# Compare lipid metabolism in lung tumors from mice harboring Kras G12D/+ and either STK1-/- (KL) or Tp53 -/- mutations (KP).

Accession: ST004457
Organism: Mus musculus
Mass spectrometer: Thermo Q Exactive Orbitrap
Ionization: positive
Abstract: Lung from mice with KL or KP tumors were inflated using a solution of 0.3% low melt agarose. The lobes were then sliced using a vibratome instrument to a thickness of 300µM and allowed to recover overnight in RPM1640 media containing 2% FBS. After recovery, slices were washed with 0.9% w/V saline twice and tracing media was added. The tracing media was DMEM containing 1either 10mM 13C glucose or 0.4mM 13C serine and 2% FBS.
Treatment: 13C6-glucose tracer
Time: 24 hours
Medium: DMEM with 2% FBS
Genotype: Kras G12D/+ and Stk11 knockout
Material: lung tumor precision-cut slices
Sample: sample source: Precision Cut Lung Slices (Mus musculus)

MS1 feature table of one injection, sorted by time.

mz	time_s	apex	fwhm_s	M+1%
1461.137	702	1.3e6	4	-
1478.146	702	7.6e6	7	106
753.623	702	2.6e6	8	70
752.028	702	1.4e6	5	-
1491.190	702	1.2e6	5	-
741.524	703	1.6e6	6	-
1522.106	703	2.2e6	5	-
1489.183	703	1.9e6	4	-
740.579	704	6.8e6	8	-
1472.127	704	5.2e6	5	91
751.616	704	5.1e6	9	-
763.657	704	9.4e5	7	-
791.562	704	3.2e6	11	43
770.510	704	2.2e6	7	-
1485.169	704	1.2e6	5	-
751.527	704	1.0e6	6	-
815.562	704	7.7e5	3	-
1454.106	705	4.0e6	7	-
693.516	705	3.5e6	6	-
856.584	705	2.1e6	12	52
1422.052	705	6.0e6	4	93
770.569	705	4.1e6	5	46
549.487	705	1.4e6	3	-
737.391	705	1.2e6	7	-
717.561	706	8.7e5	4	-
822.600	706	3.6e6	3	41
794.569	706	3.3e6	8	55
928.832	706	2.4e6	4	65
841.577	706	1.9e6	6	-
694.520	706	1.5e6	4	-
792.553	706	1.3e6	3	-
947.780	707	2.5e6	6	79
717.590	707	4.8e6	5	45
704.559	707	1.2e6	4	-
860.806	707	8.5e5	3	-
817.605	708	6.3e6	3	80
823.626	708	4.7e6	4	39
816.601	708	3.6e6	4	-
873.764	708	2.6e6	4	-
944.770	708	1.9e6	6	-
1562.113	708	1.3e6	9	127
768.552	708	1.2e6	3	-
814.595	709	3.1e6	3	-
840.574	709	2.7e6	7	-
1511.153	709	2.3e6	3	85
764.558	709	7.7e6	4	66
1452.099	709	7.5e6	8	86
815.598	709	3.9e6	5	-
804.551	710	4.5e6	13	-
1496.067	710	3.0e6	4	75
799.625	710	5.0e6	6	-
1570.085	710	3.6e6	3	78
1603.180	710	1.2e6	2	-
795.612	711	7.0e6	7	73
1575.165	711	1.8e6	6	-
1601.174	711	1.4e6	3	-
791.598	711	5.7e6	6	70
794.608	711	4.9e6	6	-
1507.133	711	2.4e6	3	-
1549.158	711	2.3e6	4	110
801.631	711	1.8e6	7	-
777.565	711	1.6e6	6	-
1472.105	712	2.5e6	5	102
1558.193	712	1.9e6	6	-
692.547	712	1.2e6	2	-
779.572	712	1.2e6	10	-
781.578	712	8.8e5	3	-
1546.084	712	5.3e6	7	134
1531.181	712	3.9e6	5	81
790.595	712	3.2e6	7	-
800.629	712	2.0e6	7	-
1576.172	712	1.9e6	4	105
1573.160	712	1.6e6	3	102
778.571	712	1.4e6	8	-
1529.175	713	4.1e6	5	-
1448.106	713	3.8e6	5	90
765.592	713	3.8e6	7	-
766.595	713	3.4e6	5	-
1527.165	713	2.7e6	4	82
1480.074	713	1.8e6	5	106
1559.193	713	1.2e6	4	-
1557.187	714	2.6e6	5	-
805.553	714	2.5e6	9	-
756.576	714	1.4e6	5	-
746.511	714	1.3e6	6	-
768.602	715	7.2e6	6	-
767.598	715	5.8e6	7	-
777.633	715	3.5e6	6	32
1530.176	715	3.3e6	6	-
599.503	715	3.3e6	8	46
772.528	715	2.8e6	6	-
764.558	715	1.5e6	9	-
816.590	715	1.3e6	9	-
768.581	715	1.2e6	5	-
750.557	715	1.0e6	6	-
1480.036	715	3.4e6	4	89
753.566	715	2.8e6	6	-
751.560	715	1.8e6	5	-
1459.047	715	1.7e6	5	-
710.511	715	1.0e6	5	-
1513.139	715	1.0e6	5	-
1472.067	716	1.7e6	8	112
882.601	716	1.5e6	6	-
1432.036	716	1.3e6	3	-
727.558	716	1.3e6	4	-
1482.084	716	1.2e6	6	-
698.579	716	1.1e6	5	-
749.553	716	9.4e5	5	-
1456.037	716	3.9e6	4	94
842.626	716	3.5e6	7	62
754.574	716	3.3e6	7	-
575.503	716	3.1e6	7	54
755.575	716	2.7e6	6	-
696.572	716	2.6e6	4	-
1454.135	716	1.7e6	5	-
700.586	716	1.4e6	4	-
702.592	716	1.4e6	5	61
725.551	716	1.2e6	6	-
728.562	716	1.1e6	4	-
1506.089	716	1.1e6	5	-
691.510	716	8.7e5	8	-
1438.082	716	7.5e5	4	-
835.594	717	6.5e6	5	52
752.562	717	1.9e6	6	-
1449.070	717	1.5e6	6	-
1424.105	717	1.5e6	9	67
698.511	717	1.5e6	7	50
757.580	717	1.4e6	5	-
648.496	717	1.2e6	6	-
731.542	717	1.0e6	9	-
739.509	717	7.7e5	4	-
800.579	717	2.1e6	6	-
729.566	717	1.9e6	6	74
773.530	717	1.4e6	7	-
762.505	717	1.3e6	5	-
794.594	717	1.2e6	7	-
1640.163	717	1.1e6	4	108
1616.160	718	6.6e6	5	98
793.547	718	5.7e6	5	42
1548.098	718	5.0e6	6	111
1619.171	718	4.0e6	4	86
821.628	718	2.0e6	5	54
1558.160	718	1.7e6	4	108
1510.165	718	1.6e6	4	-
1572.099	718	1.5e6	7	94
824.638	718	1.0e6	5	-
726.556	718	8.5e5	5	-
724.528	718	6.2e6	6	50
750.582	718	4.7e6	6	-
840.574	718	3.1e6	9	55
831.569	718	2.1e6	5	-
1462.083	718	1.4e6	4	85
825.641	718	1.4e6	5	-
1448.067	718	1.2e6	8	-
1486.082	718	1.2e6	4	104
817.614	718	1.1e6	5	72
781.621	718	1.1e6	4	-
605.550	718	8.9e5	8	-
1439.125	718	8.4e5	4	-
1528.130	719	5.5e6	6	99
522.597	719	2.9e6	7	-
742.573	719	2.7e6	7	-
861.610	719	1.6e6	6	43
813.546	719	1.4e6	7	-
757.607	719	8.8e5	4	-
1530.144	719	7.2e6	6	80
859.652	719	1.9e6	5	48
819.622	719	1.6e6	3	78
823.634	719	1.5e6	5	-
738.505	719	1.5e6	8	-
923.780	719	1.2e6	6	61
745.597	719	1.2e6	8	-
1554.146	720	6.5e6	4	92
873.764	720	5.5e6	8	-
1550.107	720	3.5e6	7	88
815.608	720	1.8e6	4	-
1513.101	720	1.6e6	5	-
838.558	720	1.4e6	4	-
1506.051	720	1.2e6	4	93
831.638	720	1.1e6	3	-
531.462	720	8.1e5	6	-
756.603	720	7.8e5	5	-
744.594	720	7.1e5	5	-
790.558	721	5.2e6	7	-
830.567	721	3.6e6	5	-
812.543	721	2.4e6	9	-
1574.111	721	2.2e6	4	137
1499.127	721	1.9e6	5	-
1462.122	721	1.7e6	4	92
1509.068	721	1.7e6	3	-
788.543	721	1.4e6	7	-
837.546	721	1.2e6	5	-
875.771	721	1.2e6	8	-
830.635	721	1.1e6	5	-
861.809	721	1.1e6	7	-
920.769	721	1.1e6	4	-
523.600	721	1.0e6	8	-
627.535	721	8.8e5	6	-
849.765	721	8.5e5	3	-
714.618	721	6.5e6	5	46
